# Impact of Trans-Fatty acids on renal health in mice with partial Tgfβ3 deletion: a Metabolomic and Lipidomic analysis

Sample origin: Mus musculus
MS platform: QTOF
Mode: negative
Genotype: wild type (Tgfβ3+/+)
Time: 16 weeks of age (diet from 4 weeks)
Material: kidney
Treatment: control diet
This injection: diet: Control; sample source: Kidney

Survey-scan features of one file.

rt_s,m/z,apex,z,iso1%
932,889.471,1.6e3,1,81
933,887.462,2.3e3,-,-
933,911.561,2.1e3,1,71
934,397.226,1.2e3,-,-
934,930.580,1.1e3,-,-
934,1093.438,1.1e3,-,-
935,180.986,3.9e3,-,-
935,888.468,3.2e3,-,-
935,353.202,2.2e3,-,-
935,313.079,1.3e3,-,-
935,878.514,1.1e3,-,-
935,126.936,1.0e3,-,-
936,900.505,2.6e3,1,56
936,864.513,1.8e3,1,67
936,1026.453,1.7e3,1,51
936,971.508,1.2e3,-,-
936,984.457,1.1e3,-,-
937,943.487,2.6e3,1,63
937,1058.399,2.5e3,1,65
937,902.440,2.0e3,-,-
937,1097.383,2.0e3,1,68
937,426.968,1.9e3,-,-
937,964.483,1.5e3,-,-
937,1165.372,1.3e3,-,-
937,303.233,1.3e3,-,-
937,269.131,1.2e3,-,-
937,727.458,1.2e3,-,-
938,225.026,3.7e3,-,-
938,914.528,3.0e3,1,44
938,1029.396,3.0e3,1,52
938,929.508,2.5e3,1,43
938,953.474,1.9e3,1,86
938,925.509,1.5e3,-,-
938,442.973,1.3e3,-,-
938,1116.430,1.1e3,1,68
938,373.046,1.1e3,-,-
939,1048.441,2.8e3,1,57
939,928.513,1.9e3,-,-
939,970.500,1.7e3,-,-
939,473.283,1.7e3,-,-
939,866.465,1.4e3,-,-
939,1126.386,1.4e3,-,-
939,867.467,1.2e3,-,-
939,1028.392,1.2e3,-,-
939,880.519,1.2e3,-,-
940,896.496,3.2e3,-,-
940,746.383,2.1e3,1,52
940,756.412,2.1e3,1,46
940,903.442,1.2e3,1,76
940,895.946,1.2e3,-,-
940,1074.396,1.1e3,-,-
940,283.264,1.0e3,-,-
941,1025.451,2.2e3,-,-
941,988.692,2.1e3,1,76
941,297.047,1.3e3,-,-
941,299.027,1.3e3,-,-
941,995.939,1.2e3,-,-
941,168.990,1.1e3,-,-
942,165.041,3.5e3,-,-
942,340.204,1.1e3,-,-
943,786.369,1.6e3,-,-
943,1047.435,1.5e3,-,-
943,1024.518,1.2e3,1,77
943,89.917,1.1e3,-,-
944,806.426,3.3e3,1,48
944,737.531,1.9e3,-,-
944,460.213,1.2e3,-,-
944,241.058,1.1e3,-,-
944,788.367,1.1e3,-,-
945,796.398,3.3e3,1,48
945,777.473,2.0e3,-,-
946,792.448,1.1e3,-,-
947,736.528,3.5e3,-,-
947,431.978,1.3e3,-,-
947,981.129,1.2e3,-,-
948,165.939,3.1e3,-,-
949,976.521,2.1e3,-,-
950,814.589,2.3e3,1,43
950,797.533,2.0e3,1,74
950,243.890,1.7e3,-,-
951,331.983,1.5e3,-,-
951,900.576,1.3e3,-,-
951,762.561,1.3e3,-,-
951,966.562,1.2e3,-,-
951,1044.508,1.1e3,-,-
951,336.859,1.1e3,-,-
952,761.575,1.2e3,-,-
953,1032.538,1.7e3,-,-
953,871.574,1.5e3,-,-
953,126.936,1.0e3,-,-
954,1014.708,3.4e3,1,65
954,1000.520,2.8e3,1,61
954,221.974,1.8e3,-,-
955,159.894,1.0e3,-,-
956,521.774,1.1e3,-,-
957,979.130,3.8e3,-,-
957,1042.669,1.4e3,1,69
957,281.951,1.2e3,-,-
957,160.894,1.2e3,-,-
957,816.556,1.2e3,-,-
957,267.971,1.1e3,-,-
958,831.094,1.5e3,-,-
958,893.088,1.1e3,-,-
959,1031.537,2.3e3,-,-
960,966.102,2.7e3,-,-
960,846.456,1.6e3,-,-
960,924.588,1.3e3,-,-
960,845.451,1.2e3,-,-
960,202.929,1.1e3,-,-
961,980.129,2.3e3,-,-
961,1007.538,1.9e3,1,79
961,1002.525,1.4e3,1,59
961,809.609,1.2e3,-,-
961,906.572,1.2e3,-,-
962,702.538,3.5e3,-,-
962,292.984,2.5e3,-,-
962,1068.507,1.2e3,1,73
962,795.568,1.1e3,-,-
962,281.949,1.1e3,-,-
963,967.105,1.9e3,-,-
963,888.607,1.4e3,-,-
963,398.034,1.1e3,-,-
963,327.959,1.1e3,-,-
964,336.864,1.4e3,-,-
964,870.569,1.1e3,-,-
964,822.398,1.1e3,-,-
965,830.427,1.9e3,1,66
965,990.564,1.4e3,-,-
965,894.084,1.2e3,-,-
965,266.969,1.1e3,-,-
965,821.401,1.0e3,-,-
966,913.579,1.5e3,-,-
966,170.871,1.2e3,-,-
966,801.473,1.1e3,-,-
967,818.587,2.1e3,-,-
967,718.539,1.9e3,-,-
967,952.108,1.5e3,-,-
967,431.979,1.1e3,-,-
968,310.965,3.3e3,-,-
968,890.595,1.2e3,-,-
969,853.643,2.4e3,-,-
970,123.005,1.1e3,-,-
971,773.401,3.3e3,-,-
971,1028.057,2.2e3,2,135
971,350.863,1.1e3,-,-
971,201.897,1.1e3,-,-
971,819.593,1.1e3,-,-
971,401.975,1.0e3,-,-
972,770.560,2.4e3,-,-
972,889.580,1.5e3,-,-
972,313.078,1.0e3,-,-
973,762.370,3.6e3,-,-
973,758.419,1.6e3,-,-
973,266.151,1.4e3,-,-
973,739.495,1.3e3,-,-
973,896.480,1.1e3,-,-
974,796.398,2.1e3,1,51
974,218.884,1.5e3,-,-
974,1029.553,1.1e3,-,-
974,762.543,1.1e3,-,-
974,191.931,1.1e3,-,-
975,813.550,3.3e3,-,-
975,774.398,3.3e3,1,46
975,764.367,2.6e3,-,-
975,727.476,2.5e3,1,47
975,946.580,2.3e3,1,57
975,977.522,1.5e3,1,82
975,777.474,1.5e3,-,-
975,308.859,1.1e3,-,-
976,763.373,1.7e3,-,-
976,336.863,1.5e3,-,-
976,786.369,1.1e3,-,-
977,768.448,1.9e3,-,-
977,953.109,1.0e3,-,-
978,765.370,1.3e3,-,-
979,144.959,1.2e3,-,-
979,948.583,1.1e3,-,-
980,826.639,1.4e3,1,57
980,932.522,1.1e3,-,-
982,871.611,1.3e3,1,59
982,437.815,1.2e3,-,-
982,201.896,1.1e3,-,-
982,442.974,1.1e3,-,-
982,970.100,1.0e3,-,-
983,843.534,2.8e3,1,36
983,1032.718,1.2e3,-,-
985,919.468,2.8e3,-,-
985,988.460,1.6e3,-,-
985,969.102,1.5e3,-,-
985,910.516,1.4e3,-,-
985,1025.169,1.1e3,-,-
987,1175.774,3.0e3,1,76
987,330.953,1.3e3,-,-
989,824.545,1.9e3,1,51
990,281.950,1.3e3,-,-
990,1002.707,1.1e3,-,-
991,808.602,3.0e3,-,-
991,904.614,2.3e3,1,60
991,218.885,1.6e3,-,-
991,474.192,1.1e3,-,-
